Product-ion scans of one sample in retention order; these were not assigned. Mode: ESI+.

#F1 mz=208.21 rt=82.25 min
207.196 1; 208.170 23; 208.206 100; 208.255 1

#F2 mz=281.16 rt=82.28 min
123.135 8; 129.830 7; 136.052 7; 149.024 63; 150.027 100; 151.028 67; 215.057 7; 241.986 12; 251.981 9; 264.242 15

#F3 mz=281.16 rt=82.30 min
149.125 11; 150.028 12; 151.098 18; 168.157 3; 204.996 21; 206.121 46; 207.069 100; 235.254 3; 263.196 12; 264.208 5

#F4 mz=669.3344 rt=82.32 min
295.229 79; 339.986 27; 552.584 16; 570.610 6; 609.376 6; 611.514 6; 634.661 8; 650.904 18; 652.239 100; 660.695 6

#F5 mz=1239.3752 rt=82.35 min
310.301 9; 620.504 12; 940.204 7; 1010.080 9; 1091.003 6; 1156.768 26; 1159.641 6; 1223.287 100; 1224.232 29; 1224.859 12

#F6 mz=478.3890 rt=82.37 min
167.994 22; 245.898 4; 263.902 10; 304.905 26; 322.813 4; 322.914 22; 339.015 4; 360.839 35; 418.866 6; 419.853 100

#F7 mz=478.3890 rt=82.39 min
168.120 26; 418.466 17; 419.208 28; 419.842 15; 420.444 21; 421.367 18; 433.431 18; 435.934 19; 460.362 100; 461.438 84

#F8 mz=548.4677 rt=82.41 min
247.307 22; 265.233 15; 289.139 20; 306.298 21; 313.288 14; 345.283 14; 360.919 19; 490.028 58; 530.526 100; 531.539 51

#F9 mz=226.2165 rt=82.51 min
107.951 11; 155.862 9; 164.169 33; 166.042 58; 180.195 77; 184.144 16; 185.068 62; 194.241 12; 208.233 100; 209.183 67

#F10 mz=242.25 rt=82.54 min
101.132 26; 130.159 3; 142.018 2; 143.185 50; 182.097 50; 183.091 27; 184.220 100; 197.223 6; 199.963 7; 207.185 6

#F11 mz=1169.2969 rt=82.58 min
385.355 19; 451.774 24; 493.686 12; 1072.679 14; 1075.537 15; 1091.351 14; 1111.380 21; 1139.510 21; 1151.334 100; 1152.329 66

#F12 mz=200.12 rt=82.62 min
57.084 37; 103.136 79; 116.154 11; 122.958 62; 126.127 77; 141.188 44; 156.114 25; 159.020 83; 171.173 30; 183.042 100

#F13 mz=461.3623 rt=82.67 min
85.093 40; 99.085 60; 141.138 97; 149.046 18; 155.082 75; 288.348 11; 289.145 100; 303.098 99; 307.171 55; 321.212 35

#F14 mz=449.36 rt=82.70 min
86.095 14; 99.129 31; 141.155 85; 142.108 79; 143.148 20; 289.140 29; 290.182 100; 291.171 97; 308.301 34; 309.211 44

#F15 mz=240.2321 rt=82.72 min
138.170 14; 178.175 13; 178.992 12; 180.208 100; 181.088 71; 182.122 69; 194.210 45; 195.106 14; 207.159 25; 222.128 29

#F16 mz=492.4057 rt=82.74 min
175.190 17; 216.944 16; 267.270 18; 270.262 24; 432.224 18; 434.401 29; 447.406 100; 474.733 42; 475.504 40; 483.586 26

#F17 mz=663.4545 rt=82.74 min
439.203 12; 495.266 100; 551.329 73; 607.393 19; 663.454 3

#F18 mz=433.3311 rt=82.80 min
127.133 71; 149.025 20; 275.121 100; 288.298 6; 289.205 69; 293.203 22; 307.210 24; 320.990 3; 415.361 5; 416.247 8

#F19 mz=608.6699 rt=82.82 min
296.349 23; 352.412 33; 353.408 7; 552.482 3; 590.743 100; 591.698 57

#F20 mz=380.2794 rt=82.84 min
191.195 17; 279.239 22; 303.167 18; 321.269 63; 322.022 18; 324.214 25; 341.176 24; 362.370 100; 363.371 46; 364.344 31

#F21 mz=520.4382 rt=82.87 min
378.284 9; 432.401 9; 435.311 8; 447.541 13; 461.408 16; 462.387 14; 502.588 100; 503.452 89; 504.247 7; 510.848 7

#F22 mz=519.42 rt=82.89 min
355.215 22; 365.154 25; 421.249 20; 445.306 30; 459.478 29; 461.411 26; 484.438 22; 501.501 100; 502.362 29; 503.431 19

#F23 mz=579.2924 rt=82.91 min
239.250 2; 301.137 100; 324.364 2; 520.367 3; 560.523 3; 561.547 2; 562.727 19

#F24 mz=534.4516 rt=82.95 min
444.542 9; 461.771 12; 474.060 22; 474.682 11; 475.291 11; 492.056 23; 499.543 11; 507.320 13; 516.594 85; 517.504 100

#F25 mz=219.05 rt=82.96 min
95.049 3; 105.045 5; 141.001 41; 159.932 2; 160.946 2; 177.981 2; 195.990 1; 219.048 100

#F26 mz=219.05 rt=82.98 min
59.075 15; 76.878 4; 141.041 23; 159.106 39; 174.078 4; 178.079 100; 191.125 6; 201.205 10

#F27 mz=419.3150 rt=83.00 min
127.131 75; 149.019 27; 261.183 35; 265.291 21; 275.031 100; 279.111 11; 289.241 26; 293.274 30; 307.143 11; 401.324 27

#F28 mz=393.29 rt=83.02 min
113.046 22; 149.100 96; 150.097 77; 151.014 50; 154.967 25; 169.007 21; 280.193 65; 281.199 100; 375.288 30; 376.223 42

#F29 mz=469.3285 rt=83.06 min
157.193 4; 171.112 6; 329.174 100; 330.216 11; 383.105 7; 384.456 4; 409.497 6; 411.189 6; 425.155 6; 452.472 13

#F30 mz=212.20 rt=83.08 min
57.925 35; 101.027 27; 123.146 32; 126.156 43; 150.142 33; 152.161 80; 155.169 35; 170.216 29; 194.223 35; 195.161 100

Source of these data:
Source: Homo sapiens
Acquired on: LTQ Orbitrap Velos
Run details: method: lipidomics, positive mode, HSS T3 column, LTQ Orbitrap Velos; treatment: mock infection; extract: MPLEx chloroform phase (lipids); time: 36 h; material: primary human microvascular endothelial cells
Dataset: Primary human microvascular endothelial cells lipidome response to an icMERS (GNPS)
